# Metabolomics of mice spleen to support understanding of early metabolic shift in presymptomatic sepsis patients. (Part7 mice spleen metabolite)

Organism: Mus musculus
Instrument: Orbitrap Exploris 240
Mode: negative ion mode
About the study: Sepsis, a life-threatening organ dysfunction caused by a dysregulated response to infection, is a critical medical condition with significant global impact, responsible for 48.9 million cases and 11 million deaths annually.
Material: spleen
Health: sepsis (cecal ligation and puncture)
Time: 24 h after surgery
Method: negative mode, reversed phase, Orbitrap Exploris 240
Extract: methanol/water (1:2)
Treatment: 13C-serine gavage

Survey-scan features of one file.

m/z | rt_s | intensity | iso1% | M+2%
482.943 | 300 | 6.6e4 | - | -
320.092 | 301 | 4.7e5 | - | -
325.989 | 301 | 4.0e5 | - | -
502.174 | 301 | 3.6e5 | 27 | -
403.256 | 301 | 2.8e5 | - | -
496.241 | 301 | 2.6e5 | - | -
327.987 | 301 | 2.6e5 | - | -
338.015 | 301 | 2.5e5 | - | -
334.081 | 301 | 2.5e5 | - | -
494.141 | 301 | 1.7e5 | - | -
291.021 | 301 | 1.5e5 | - | -
301.050 | 301 | 1.4e5 | - | -
288.156 | 301 | 1.4e5 | - | -
524.284 | 301 | 1.3e5 | - | -
290.013 | 301 | 1.1e5 | - | -
326.997 | 301 | 1.1e5 | - | -
342.052 | 301 | 9.3e4 | - | -
317.093 | 301 | 9.1e4 | - | -
344.051 | 301 | 8.2e4 | - | -
118.993 | 301 | 7.1e4 | - | -
328.994 | 301 | 7.0e4 | - | -
261.109 | 302 | 4.9e5 | - | -
446.262 | 302 | 3.6e5 | - | -
280.107 | 302 | 3.5e5 | 9 | 33
290.136 | 302 | 2.8e5 | - | -
300.042 | 302 | 2.1e5 | - | -
386.113 | 302 | 2.0e5 | 17 | -
358.123 | 302 | 1.4e5 | - | -
354.176 | 302 | 1.1e5 | - | -
571.238 | 302 | 8.0e4 | - | -
329.183 | 302 | 6.5e4 | - | -
439.195 | 302 | 4.8e5 | 18 | -
324.168 | 302 | 2.5e5 | - | -
245.096 | 302 | 1.6e5 | - | -
385.257 | 302 | 1.4e5 | - | -
357.250 | 302 | 1.3e5 | - | -
400.182 | 302 | 9.3e4 | - | -
613.278 | 302 | 7.9e4 | - | -
318.167 | 302 | 7.1e4 | - | -
708.296 | 302 | 6.9e4 | - | -
